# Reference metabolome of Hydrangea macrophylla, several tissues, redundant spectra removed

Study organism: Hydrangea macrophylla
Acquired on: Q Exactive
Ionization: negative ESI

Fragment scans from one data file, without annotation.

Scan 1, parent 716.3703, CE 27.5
strong (>30%): 61.9870

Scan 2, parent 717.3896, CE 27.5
strong (>30%): 347.1534 588.3004
medium (5-30%): 59.0124 61.9869 71.0124 78.9579 96.9588 97.0281 191.0555 279.0914 338.1042 348.1559 407.1749 501.2137 571.2950 639.3582 657.3659 717.3835

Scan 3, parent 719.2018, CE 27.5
strong (>30%): 59.0125 71.0125 89.0231 341.1090 377.0877 377.1441
medium (5-30%): 84.0076 101.0232 119.0342 135.0443 155.0346 179.0551 191.0555 208.9403 215.1028 288.1891 521.1917 525.3851

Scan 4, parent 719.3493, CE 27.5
strong (>30%): 169.1226 191.0553 197.1177 209.1177 687.3216 719.3505
medium (5-30%): 59.0125 71.0126 83.0492 85.0281 89.0229 93.0333 96.9589 101.0232 163.1117 173.0447 227.1282 688.3260

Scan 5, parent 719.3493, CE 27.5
strong (>30%): 197.1176 209.1176 687.3226
medium (5-30%): 59.0126 69.0333 71.0125 179.1071 191.0556 198.1209 241.1066 688.3270 719.3494
weak (<5%): 83.0489 89.0234 101.0232 161.0965 227.1284 253.0920

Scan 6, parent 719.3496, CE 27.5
strong (>30%): 169.1225 197.1176 209.1176 687.3228 719.3499
medium (5-30%): 59.0125 71.0125 83.0490 85.0283 89.0229 96.9589 101.0233 163.1117 191.0553 210.1211 227.1283 253.0925 688.3279

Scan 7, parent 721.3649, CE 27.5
strong (>30%): 207.1019 209.1175 225.1127 689.3384 721.3663
medium (5-30%): 59.0125 71.0125 89.0232 99.0075 101.0231 125.0962 163.1118 181.1226 191.0550 199.1333 227.1283 243.1234 690.3425

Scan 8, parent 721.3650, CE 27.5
strong (>30%): 209.1177 225.1127 689.3384
medium (5-30%): 59.0125 71.0125 83.0489 99.0076 101.0232 125.0962 163.1119 181.1225 191.0553 199.1331 207.1019 243.1234 479.2139 690.3416 721.3710

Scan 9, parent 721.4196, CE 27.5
strong (>30%): 349.1695 661.3998
medium (5-30%): 350.1738 371.1796 381.1615 409.1898 643.3862 662.4013
weak (<5%): 59.0125 61.9870 71.0126 78.9576 96.9587 191.0551 209.1172 293.2128 311.2223 347.1527

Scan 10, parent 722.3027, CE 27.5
strong (>30%): 101.0232 130.0651 292.1189 336.1086
medium (5-30%): 59.0125 71.0125 73.0282 83.0126 85.0282 113.0233 172.0759 200.0711 337.1120
weak (<5%): 55.0176 99.0076 142.0651 293.1226

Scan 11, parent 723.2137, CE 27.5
strong (>30%): 96.9588 133.0284 177.0184 178.0262 193.0496 369.0974 723.2111
medium (5-30%): 93.0333 105.0334 111.0439 134.0363 135.0440 137.0233 155.0339 173.0445 179.0339 191.0553 351.0721

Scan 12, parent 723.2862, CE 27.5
strong (>30%): 191.0554
medium (5-30%): 85.0283 93.0333 337.0927
weak (<5%): 173.0444

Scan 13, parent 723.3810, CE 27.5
strong (>30%): 361.1866
medium (5-30%): 59.0125 71.0125 101.0232 191.0554 199.1334 362.1903
weak (<5%): 85.0283

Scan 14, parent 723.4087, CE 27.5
strong (>30%): 78.9577 152.9949 209.1176 487.1950 723.4083
medium (5-30%): 70.0129 83.0488 163.1111 171.0052 227.1286 253.2171 455.1678 488.1991
weak (<5%): 207.1021 210.1215 227.0322 437.1579 691.3821

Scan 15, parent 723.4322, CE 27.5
strong (>30%): 209.1176 277.2171
medium (5-30%): 59.0125 210.1209 227.1284 253.0923
weak (<5%): 71.0125 83.0489 163.1121 278.2205

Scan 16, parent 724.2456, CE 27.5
strong (>30%): 116.0494 160.0394
medium (5-30%): 59.0125 71.0125 101.0232 161.0434 191.0552 269.1028 322.0930 401.1455
weak (<5%): 85.0281 93.0333 136.0760

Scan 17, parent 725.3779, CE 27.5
strong (>30%): 80.9639 725.3775
medium (5-30%): 71.0125 78.9577 78.9846 79.9561 94.9796 134.9746 148.9904 164.9854 171.1016 209.1177 225.0069 255.2327 279.2332 281.2490
weak (<5%): 152.9847 152.9956

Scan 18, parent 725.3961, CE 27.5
strong (>30%): 59.0125 71.0125 267.2327 397.1347 415.1451
medium (5-30%): 61.9870 85.0281 87.0074 89.0231 97.0281 101.0232 113.0233 119.0339 125.0231 161.0444 235.0817 398.1372
weak (<5%): 73.0281

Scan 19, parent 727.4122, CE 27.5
strong (>30%): 59.0125 71.0125 269.2482 397.1345
medium (5-30%): 73.0279 85.0281 87.0076 89.0232 97.0282 101.0232 113.0230 119.0340 125.0231 235.0821 270.2517 398.1364 415.1453
weak (<5%): 78.9576

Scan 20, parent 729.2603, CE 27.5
strong (>30%): 59.0125 96.9588 101.0232 135.0804 155.0340 191.0553 729.2602
medium (5-30%): 68.9968 71.0125 85.0281 89.0232 95.0126 109.0648 113.0232 123.0441 153.0911 197.0811 497.1661

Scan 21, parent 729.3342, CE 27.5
strong (>30%): 59.0125 109.0646 163.1120 191.0553 207.1020 225.1128 275.0367 651.3021
medium (5-30%): 71.0124 101.0232 125.0960 209.1175 233.0259 383.1304 401.1410 415.2115 625.2855 669.3111

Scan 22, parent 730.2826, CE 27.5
strong (>30%): 101.0232 145.0397 191.0552
medium (5-30%): 59.0125 67.0176 68.9968 71.0125 89.0232 93.0334 96.9587 119.0340 120.9954 122.0237 127.0390 173.0447 179.0553 326.1503 438.1670

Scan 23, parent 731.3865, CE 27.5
strong (>30%): 361.1866
medium (5-30%): 59.0125 71.0125 85.0281 191.0553 199.1334 362.1892
weak (<5%): 89.0230 93.0334 96.9589 101.0234

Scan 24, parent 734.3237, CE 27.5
strong (>30%): 61.9870

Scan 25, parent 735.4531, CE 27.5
strong (>30%): 71.0125 171.1018 255.2326
medium (5-30%): 59.0125 201.1124 207.1021 225.1130 253.0926 256.2351 735.4560
weak (<5%): 109.0645 199.0970

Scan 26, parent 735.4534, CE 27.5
strong (>30%): 71.0125 171.1016 255.2325
medium (5-30%): 59.0125 78.9577 201.1128 207.1019 225.1128 235.0811 253.0920 256.2360 735.4547
weak (<5%): 199.0972

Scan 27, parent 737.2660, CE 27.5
strong (>30%): 133.0284 135.0441 191.0553 351.0718
medium (5-30%): 85.0281 87.0075 93.0333 105.0333 109.0282 111.0440 173.0446 177.0184 179.0341 215.0554 352.0767 353.0877 737.2634
weak (<5%): 161.0233

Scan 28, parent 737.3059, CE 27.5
strong (>30%): 80.9639 737.3051
medium (5-30%): 71.0125 78.9846 79.9560 85.0282 87.0074 93.0334 94.9796 134.9747 148.9903 152.9854 164.9854 191.0552 209.1176 225.0069
weak (<5%): 96.9588 101.0232

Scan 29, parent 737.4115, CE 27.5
strong (>30%): 197.1176 277.2173 737.4109
medium (5-30%): 59.0126 71.0124
weak (<5%): 69.0331 101.0232 169.1225 179.1073 198.1206 241.1074 253.0923

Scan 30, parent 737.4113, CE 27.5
strong (>30%): 197.1175 277.2169 737.4108
medium (5-30%): 59.0125 69.0333 71.0124 161.0961 179.1066
weak (<5%): 61.9869 78.9577 80.9640 85.0283 89.0231 101.0232 151.1117 169.1218 241.1079 278.2210

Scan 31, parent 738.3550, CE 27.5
strong (>30%): 61.9870

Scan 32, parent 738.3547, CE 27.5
strong (>30%): 61.9870

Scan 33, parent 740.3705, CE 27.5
strong (>30%): 61.9870

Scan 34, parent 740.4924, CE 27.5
strong (>30%): 61.9870
medium (5-30%): 679.5023 680.5049

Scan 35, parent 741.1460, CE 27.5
strong (>30%): 121.0284 165.0184
medium (5-30%): 209.1175 357.0611
weak (<5%): 59.0125 122.0320 191.0555 210.1211 293.2117 741.1437

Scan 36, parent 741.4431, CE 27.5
strong (>30%): 197.1176 281.2486 741.4423
medium (5-30%): 59.0124 69.0331 152.9949 179.1070 282.2511
weak (<5%): 71.0125 78.9576 101.0232 113.0232 116.9275 125.0956 161.0961

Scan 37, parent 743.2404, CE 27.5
strong (>30%): 69.0332 97.0283 101.0232 155.0340 191.0554 743.2394
medium (5-30%): 59.0125 68.9969 71.0125 85.0282 89.0232 93.0333 95.0126 113.0232 123.0441 149.0598 193.0497 511.1461

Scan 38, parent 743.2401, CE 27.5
strong (>30%): 59.0125 69.0332 97.0283 101.0232 123.0440 155.0340 743.2397
medium (5-30%): 68.9969 71.0125 85.0282 89.0231 93.0333 95.0126 113.0233 149.0598 191.0551 193.0498 511.1455

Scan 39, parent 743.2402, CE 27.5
strong (>30%): 59.0125 68.9969 71.0125 89.0232 101.0232 743.2405
medium (5-30%): 69.0333 85.0282 93.0331 113.0232 119.0338 147.0443 175.0392 191.0551 203.0339 479.1571 511.1470 563.1720

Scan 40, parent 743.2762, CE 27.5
strong (>30%): 87.0075 191.0554 491.1922 503.1926
medium (5-30%): 59.0126 71.0125 85.0279 89.0233 93.0334 96.9589 101.0233 161.0233 173.0446 192.0580 193.0496 307.1399 329.1395 521.2018

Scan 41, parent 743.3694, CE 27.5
strong (>30%): 88.9867
medium (5-30%): 60.9917 61.9870 88.0028 89.0231 191.0557
weak (<5%): 87.0073

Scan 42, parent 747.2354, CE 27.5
strong (>30%): 152.0469 211.0605 373.1138
medium (5-30%): 167.0702 193.0497 196.0369
weak (<5%): 59.0124 97.0286 212.0637

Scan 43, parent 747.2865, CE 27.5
strong (>30%): 59.0125 71.0125 89.0231 101.0232 113.0233 119.0338 150.0312 165.0548 191.0552 195.0655 371.1496
medium (5-30%): 72.9917 85.0282 93.0334 149.0236 179.0549 341.1032 519.1993

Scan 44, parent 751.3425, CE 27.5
strong (>30%): 96.9588
weak (<5%): 79.9560

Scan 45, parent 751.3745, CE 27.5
strong (>30%): 75.0074
medium (5-30%): 397.1347
weak (<5%): 277.2173

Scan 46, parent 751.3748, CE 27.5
strong (>30%): 293.2119 397.1342
medium (5-30%): 59.0125 61.9870 71.0125 89.0230 96.9588 101.0232 113.0231 113.0960 119.0339 191.0548 294.2152 415.1450 691.3566
weak (<5%): 57.0330 87.0074 235.0812

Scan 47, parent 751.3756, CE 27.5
strong (>30%): 169.1224 191.0553 197.1175 209.1175 687.3220 719.3489 751.3785
medium (5-30%): 59.0125 61.9870 71.0125 83.0489 93.0333 96.9587 101.0231 210.1212 227.1282 253.0923 720.3521

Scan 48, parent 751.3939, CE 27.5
strong (>30%): 80.9639 751.3937
medium (5-30%): 71.0125 78.9845 79.9560 94.9795 134.9746 148.9902 152.9852 164.9855 225.0069
weak (<5%): 87.0075 101.0231 106.9796 122.9746 125.0232 206.9960 255.2323

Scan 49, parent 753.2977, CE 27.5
strong (>30%): 191.0553 367.1030
medium (5-30%): 87.0076 93.0333 134.0362 173.0446 368.1066
weak (<5%): 67.0176 85.0282 111.0441 192.0586 193.0496

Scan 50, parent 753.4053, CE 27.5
strong (>30%): 109.0647 207.1020 209.1176 225.1125 309.2070 753.4061
medium (5-30%): 59.0124 71.0126 97.0282 101.0233 163.1119 197.1178 227.1286 253.0923 289.1812 291.1967 307.1912 461.2048

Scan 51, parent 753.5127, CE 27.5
strong (>30%): 75.0074 693.4915
medium (5-30%): 59.0125 83.0490 191.0554 675.4821 677.4959 694.4944
weak (<5%): 72.9918 81.0333 93.0332 173.0450 225.1605

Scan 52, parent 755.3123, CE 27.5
strong (>30%): 68.9968 101.0232 155.0340
medium (5-30%): 59.0125 69.0333 71.0125 85.0283 89.0231 95.0126 113.0231 119.0337 145.0397 191.0554 523.2183 593.2598 755.3145
weak (<5%): 93.0333 153.0909

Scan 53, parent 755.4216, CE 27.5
strong (>30%): 209.1176 309.2071
medium (5-30%): 59.0125 96.9589 197.1176 210.1209 227.1282 253.0925 291.1964
weak (<5%): 71.0125 83.0489 89.0230 101.0232 163.1118 165.1274 171.1016 211.1331 310.2111

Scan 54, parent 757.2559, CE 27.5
strong (>30%): 68.9968 101.0232 123.0441 155.0340
medium (5-30%): 59.0125 69.0333 71.0125 85.0282 89.0231 95.0126 113.0233 119.0339 161.0446 197.0449 225.0763 317.0871 471.1505 525.1608

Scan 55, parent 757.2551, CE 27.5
strong (>30%): 59.0125 68.9968 101.0232 123.0441 155.0340
medium (5-30%): 69.0332 71.0125 85.0282 89.0231 95.0126 113.0232 119.0338 161.0446 179.0552 181.0499 225.0762 317.0871 471.1505

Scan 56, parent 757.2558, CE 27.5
strong (>30%): 119.0491 163.0391
medium (5-30%): 135.0441 223.0607 325.0925
weak (<5%): 164.0425

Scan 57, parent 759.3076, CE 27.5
strong (>30%): 152.0469 211.0605 373.1135
medium (5-30%): 167.0704 191.0552 193.0498
weak (<5%): 71.0125 135.0438 150.0310 151.0392 212.0644 374.1169

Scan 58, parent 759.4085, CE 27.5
strong (>30%): 71.0125 209.1173 277.2172
medium (5-30%): 59.0125 61.9870 78.9579 96.9590 171.1017 199.0967 227.1288 253.0925 279.2334

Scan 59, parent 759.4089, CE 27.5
strong (>30%): 209.1174 277.2169
medium (5-30%): 69.0328 71.0124 71.0254 71.0287 78.9575 80.9642 171.1022 227.1272 235.0816 253.0918 274.9391 278.2185 424.8130 601.2760 654.1464 759.4163

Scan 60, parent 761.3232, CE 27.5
strong (>30%): 59.0125 69.0332 97.0282 193.0498 373.1136
medium (5-30%): 71.0125 89.0231 93.0334 101.0231 113.0234 119.0337 123.0440 149.0597 167.0704 374.1161
weak (<5%): 85.0280 179.0548

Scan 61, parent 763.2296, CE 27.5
strong (>30%): 59.0125 71.0125 89.0231 97.0283 121.0285 147.0441 165.0546 191.0338 193.0497 371.0980 373.1136 389.1079
medium (5-30%): 69.0333 93.0332 101.0231 113.0232 119.0491 209.0451

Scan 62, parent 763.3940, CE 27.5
strong (>30%): 80.9639 763.3938
medium (5-30%): 71.0125 78.9846 79.9561 94.9796 134.9746 148.9904 152.9854 164.9854 225.0070
weak (<5%): 85.0280 87.0074 101.0230 106.9796 122.9749 125.0231 206.9965

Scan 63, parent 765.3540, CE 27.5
strong (>30%): 88.9867 89.0231
medium (5-30%): 60.9917 87.0075 88.0027

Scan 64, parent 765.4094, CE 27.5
strong (>30%): 80.9639 765.4092
medium (5-30%): 71.0125 78.9846 79.9560 94.9796 134.9747 148.9904 152.9854 164.9855 225.0068
weak (<5%): 87.0076 101.0233 106.9798 122.9747 125.0231 206.9968 509.1698

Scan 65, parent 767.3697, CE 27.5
strong (>30%): 88.9867
medium (5-30%): 60.9918 88.0028 89.0231
weak (<5%): 87.0075

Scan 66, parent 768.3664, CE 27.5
strong (>30%): 61.9870
weak (<5%): 191.0552

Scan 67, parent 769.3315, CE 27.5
strong (>30%): 80.9639 225.0069 769.3311
medium (5-30%): 61.9871 71.0125 78.9846 79.9560 85.0282 87.0076 94.9796 96.9588 134.9748 148.9903 152.9854 164.9854 191.0553 209.1176
weak (<5%): 93.0334

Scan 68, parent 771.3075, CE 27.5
strong (>30%): 267.0721 385.1139
medium (5-30%): 59.0125 71.0125 75.0074 85.0283 87.0075 89.0231 99.0075 113.0232 121.0283 135.0439 191.0552 249.0611 386.1176
weak (<5%): 95.0127 179.1072 205.1227

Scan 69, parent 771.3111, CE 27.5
strong (>30%): 116.9274
medium (5-30%): 99.9246 116.9712
weak (<5%): 117.9275

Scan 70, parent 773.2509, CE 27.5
strong (>30%): 59.0125 67.0176 68.9969 69.0333 95.0489 101.0232 121.0284 123.0440 127.0390 155.0340 471.1501 773.2495
medium (5-30%): 71.0125 85.0281 95.0125 111.0077 113.0233 191.0549

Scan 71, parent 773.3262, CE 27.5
strong (>30%): 96.9588

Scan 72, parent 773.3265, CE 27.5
strong (>30%): 96.9588
weak (<5%): 79.9560

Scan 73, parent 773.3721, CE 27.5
strong (>30%): 96.9588 191.0553 209.1176
medium (5-30%): 59.0124 61.9870 70.0753 71.0124 85.0281 93.0333 101.0229 111.0440 135.0435 155.0333 173.0447 227.1281 253.0906 581.2783 773.3735

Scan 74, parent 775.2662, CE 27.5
strong (>30%): 59.0125 71.0125 89.0231 95.0126 101.0232 123.0441 155.0340
medium (5-30%): 58.0046 68.9968 69.0332 72.9919 85.0282 113.0232 119.0338 179.0552 181.0495 191.0552 225.0757
